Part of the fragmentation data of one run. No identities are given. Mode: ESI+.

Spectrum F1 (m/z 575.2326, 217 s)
123.118  77; 126.090  86; 148.080  72; 163.038  54; 175.087  62; 180.106  52; 202.086  51; 255.212  55; 270.078  50; 286.128  50; 313.169  59; 330.056  57; 330.098  757; 331.100  127; 332.099  60; 339.188  56; 448.138  74; 449.136  102; 450.082  54; 450.157  999; 451.160  243; 573.308  67

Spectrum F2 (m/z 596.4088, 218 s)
81.068  42; 84.079  47; 95.085  58; 107.082  39; 109.099  84; 121.100  69; 137.131  162; 138.138  32; 144.101  277; 149.133  91; 163.147  78; 180.101  54; 246.135  62; 281.226  32; 288.143  95; 289.156  29; 304.139  408; 305.145  34; 306.155  999; 307.156  125; 470.257  37; 596.414  463

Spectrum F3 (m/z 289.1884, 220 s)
183.107  69; 198.082  89; 199.088  544; 200.090  126; 213.102  668; 214.108  184; 215.155  165; 217.123  68; 226.128  71; 227.117  231; 228.124  999; 229.134  347; 230.139  122; 231.144  91; 241.135  140; 242.138  233; 243.148  905; 244.153  192; 257.166  352; 258.173  841; 259.143  280; 259.175  130

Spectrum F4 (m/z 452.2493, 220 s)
130.066  115; 133.100  70; 145.050  124; 159.115  106; 160.075  999; 161.088  77; 161.130  103; 168.102  78; 173.132  73; 180.097  99; 185.131  128; 187.154  68; 211.149  65; 213.166  111; 215.173  111; 227.180  94; 253.192  111; 255.210  85; 271.206  71; 281.228  190; 381.317  182; 399.325  219

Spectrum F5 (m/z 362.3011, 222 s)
91.054  355; 119.085  83; 129.103  24; 137.095  24; 149.059  24; 163.030  28; 171.114  38; 192.038  26; 219.097  24; 255.104  33; 270.243  999; 271.245  140; 272.253  28; 319.201  26; 339.220  102; 362.305  622

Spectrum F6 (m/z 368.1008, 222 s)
121.102  101; 171.091  302; 173.104  149; 199.110  502; 205.080  398; 215.065  961; 230.077  136; 260.120  282; 261.119  97; 288.113  283; 289.119  98; 292.120  112; 308.085  525; 309.088  141; 316.110  710; 317.111  218; 322.099  192; 334.118  379; 335.074  94; 350.095  999; 351.098  205; 368.106  160

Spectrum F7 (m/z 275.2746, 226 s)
88.075  349; 102.087  127; 106.083  394; 107.087  58; 115.055  123; 116.057  50; 117.070  313; 120.097  51; 137.062  105; 144.059  47; 145.065  667; 161.129  49; 162.069  181; 175.116  48; 177.091  437; 203.109  80; 212.238  125; 230.248  338; 256.263  915; 257.270  177; 258.279  48; 275.276  999

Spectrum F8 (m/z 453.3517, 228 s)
109.099  196; 119.085  155; 121.102  138; 133.100  224; 145.104  168; 147.116  185; 149.135  189; 159.118  245; 175.146  213; 185.132  181; 187.146  229; 199.150  406; 213.161  331; 227.179  370; 241.196  203; 253.190  196; 255.206  175; 263.081  999; 381.316  137; 399.326  855; 400.331  388; 451.267  137

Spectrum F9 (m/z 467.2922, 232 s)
107.081  22; 119.080  23; 121.063  21; 132.084  21; 135.083  40; 138.100  24; 149.133  22; 159.117  39; 161.133  25; 175.108  43; 177.090  58; 189.160  40; 255.208  25; 295.148  38; 300.155  21; 365.267  223; 367.207  22; 389.264  100; 397.306  29; 407.276  73; 408.279  28; 467.295  999

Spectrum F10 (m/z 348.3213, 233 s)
91.054  336; 95.084  34; 119.085  50; 126.092  40; 128.061  44; 143.086  30; 161.135  37; 174.129  35; 175.152  32; 177.123  34; 180.106  45; 185.074  41; 214.167  36; 217.126  38; 256.262  999; 257.266  171; 314.269  35; 332.255  41; 348.326  716

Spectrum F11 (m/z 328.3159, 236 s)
112.076  20; 119.084  24; 123.043  59; 125.096  31; 133.093  20; 147.043  21; 157.059  41; 157.101  20; 159.118  22; 170.152  21; 175.038  137; 183.078  33; 185.058  26; 186.220  185; 187.226  34; 188.164  223; 189.164  70; 199.121  23; 203.103  25; 243.065  51; 276.132  19; 328.320  999

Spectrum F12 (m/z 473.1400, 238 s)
107.082  96; 131.085  128; 133.100  99; 135.116  151; 147.118  128; 159.114  272; 161.139  150; 175.148  270; 177.164  112; 187.146  259; 189.163  207; 199.150  220; 201.161  250; 203.144  123; 203.179  106; 205.160  131; 215.179  93; 217.161  118; 219.176  147; 425.341  103; 471.305  126; 473.145  999

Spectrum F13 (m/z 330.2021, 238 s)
86.091  83; 95.085  88; 107.081  80; 112.074  113; 119.048  94; 123.043  447; 131.049  89; 149.059  182; 157.064  79; 161.061  88; 170.156  136; 175.038  187; 184.211  80; 185.053  80; 185.094  101; 186.221  235; 188.165  199; 203.107  76; 227.111  132; 266.289  121; 267.289  96; 328.321  999

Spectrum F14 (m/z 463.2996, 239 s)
109.100  409; 133.099  195; 149.098  189; 161.131  396; 189.128  254; 205.157  163; 225.161  171; 254.107  169; 255.118  198; 256.125  220; 257.135  162; 268.126  160; 270.140  999; 271.143  163; 282.139  445; 295.210  236; 296.155  501; 297.162  333; 313.215  288; 332.258  494; 386.182  303; 427.286  193

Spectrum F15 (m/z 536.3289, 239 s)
84.079  47; 102.090  63; 104.105  195; 167.144  51; 184.074  999; 199.186  48; 227.107  69; 289.137  70; 295.136  50; 350.303  113; 449.192  48; 465.250  53; 495.304  48; 497.325  47; 518.312  56; 519.292  75; 520.337  71; 533.348  184; 534.364  81; 536.326  56

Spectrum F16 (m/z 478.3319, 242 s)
93.068  97; 109.098  117; 144.068  92; 147.119  104; 149.096  189; 149.133  81; 151.074  999; 159.117  95; 161.092  85; 165.091  226; 175.112  123; 180.069  122; 188.090  82; 189.166  129; 191.104  249; 203.148  146; 204.087  92; 205.122  120; 206.107  279; 215.146  92; 424.315  83; 460.338  109

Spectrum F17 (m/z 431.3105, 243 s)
105.069  92; 131.086  116; 133.064  909; 134.065  88; 135.115  88; 145.100  114; 147.115  202; 159.117  262; 161.129  129; 173.132  180; 175.113  95; 197.133  102; 253.195  624; 254.199  114; 255.212  137; 271.205  999; 272.210  197; 273.219  108; 281.225  125; 282.232  96; 289.216  255; 299.239  125

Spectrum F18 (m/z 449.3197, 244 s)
107.086  114; 119.086  133; 133.067  123; 147.117  129; 159.114  139; 160.075  336; 161.132  155; 173.132  131; 185.133  118; 197.134  154; 253.193  506; 269.191  174; 271.207  999; 272.207  199; 286.191  117; 289.218  498; 345.161  202; 346.167  275; 374.194  140; 389.218  295; 411.288  205; 429.295  165

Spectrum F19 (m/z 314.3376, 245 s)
121.101  34; 129.102  41; 137.021  39; 141.065  54; 145.102  67; 148.959  44; 162.137  37; 169.062  52; 169.989  35; 174.188  148; 175.110  48; 184.225  36; 186.220  126; 193.883  33; 211.917  54; 213.162  37; 220.044  37; 230.092  36; 242.249  35; 250.255  39; 267.168  37; 314.341  999

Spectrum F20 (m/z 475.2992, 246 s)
105.069  58; 109.100  55; 119.085  49; 121.099  66; 131.086  63; 133.098  51; 135.114  48; 147.114  113; 149.096  83; 163.148  90; 165.093  74; 173.131  83; 187.148  232; 189.163  74; 191.145  61; 201.164  119; 205.160  60; 217.160  50; 262.254  52; 393.313  90; 411.328  49; 475.305  999

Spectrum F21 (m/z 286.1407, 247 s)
115.053  156; 135.043  220; 136.046  20; 143.048  169; 144.049  24; 159.042  42; 171.044  168; 172.047  20; 173.059  45; 201.055  999; 202.057  131; 286.145  77

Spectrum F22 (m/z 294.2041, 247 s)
91.045  51; 97.067  47; 105.033  50; 109.061  45; 123.043  999; 124.045  57; 137.059  243; 138.062  50; 164.051  46; 172.167  405

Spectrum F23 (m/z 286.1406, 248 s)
115.053  221; 116.057  23; 135.043  261; 136.047  25; 143.048  242; 144.051  26; 151.099  27; 159.044  57; 171.044  221; 172.047  23; 173.060  83; 201.055  999; 202.058  127; 286.144  67

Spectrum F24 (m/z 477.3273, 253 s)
107.085  39; 135.115  33; 136.079  34; 141.065  999; 142.068  66; 149.099  52; 149.131  33; 151.079  41; 161.132  34; 165.093  57; 173.134  39; 175.148  61; 187.148  65; 189.127  57; 347.222  34; 413.235  74; 417.310  206; 418.311  46; 431.241  59; 449.252  48; 475.305  278; 477.327  345

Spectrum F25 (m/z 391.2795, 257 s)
119.084  90; 133.100  101; 145.100  619; 147.116  184; 149.132  227; 159.117  154; 161.132  109; 185.132  110; 187.147  117; 199.148  311; 201.164  241; 213.164  215; 215.179  252; 227.143  93; 227.179  187; 245.153  106; 309.257  999; 310.262  180; 319.242  107; 337.253  206; 355.263  425; 356.267  91

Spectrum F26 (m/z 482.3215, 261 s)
95.085  114; 109.097  114; 145.100  306; 149.096  802; 149.131  138; 150.098  129; 159.116  128; 161.133  88; 171.116  126; 173.136  127; 177.092  92; 189.128  595; 199.149  178; 201.163  154; 203.144  122; 206.102  261; 213.162  155; 215.179  105; 309.257  999; 310.260  153; 337.255  185; 355.262  271

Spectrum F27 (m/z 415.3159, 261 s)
109.101  370; 119.084  306; 133.100  527; 135.115  376; 145.102  597; 147.116  709; 159.117  299; 161.133  999; 163.110  306; 173.132  412; 187.146  365; 197.132  339; 199.148  378; 211.147  367; 213.165  271; 215.178  302; 227.182  273; 255.211  413; 271.205  271; 273.222  477; 381.316  430; 413.267  313

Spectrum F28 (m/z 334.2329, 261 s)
84.079  85; 86.094  695; 95.051  85; 105.071  79; 112.076  137; 121.090  89; 123.043  999; 124.047  147; 126.093  144; 135.116  121; 149.056  133; 151.072  199; 167.139  84; 175.149  95; 178.117  80; 185.127  79; 210.189  107; 217.190  77; 224.200  105; 249.155  112; 264.232  113; 316.229  130

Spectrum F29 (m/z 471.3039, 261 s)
107.086  60; 124.997  50; 135.080  43; 137.098  56; 139.077  78; 147.115  101; 159.120  50; 160.040  70; 161.131  51; 165.094  115; 184.073  315; 187.145  42; 196.059  171; 199.150  125; 201.160  87; 203.144  50; 212.959  40; 255.148  42; 310.277  63; 435.275  111; 436.288  72; 471.305  999

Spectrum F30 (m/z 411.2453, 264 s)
93.072  219; 131.086  210; 149.095  338; 167.095  999; 181.101  258; 194.122  184; 197.134  976; 199.151  267; 208.139  203; 210.142  184; 211.152  193; 225.149  191; 263.162  345; 301.215  190; 318.275  403; 319.291  193; 349.299  215; 350.304  509; 353.245  236; 395.292  342; 396.293  284; 409.248  285

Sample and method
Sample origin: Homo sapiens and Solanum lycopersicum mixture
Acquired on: maXis
Sample: material: mixture of human serum (NIST SRM 1950), human fecal extracts and tomato seedling extract; extract: 70/30 methanol/water, SPE Oasis HLB; serum percent: 0
Data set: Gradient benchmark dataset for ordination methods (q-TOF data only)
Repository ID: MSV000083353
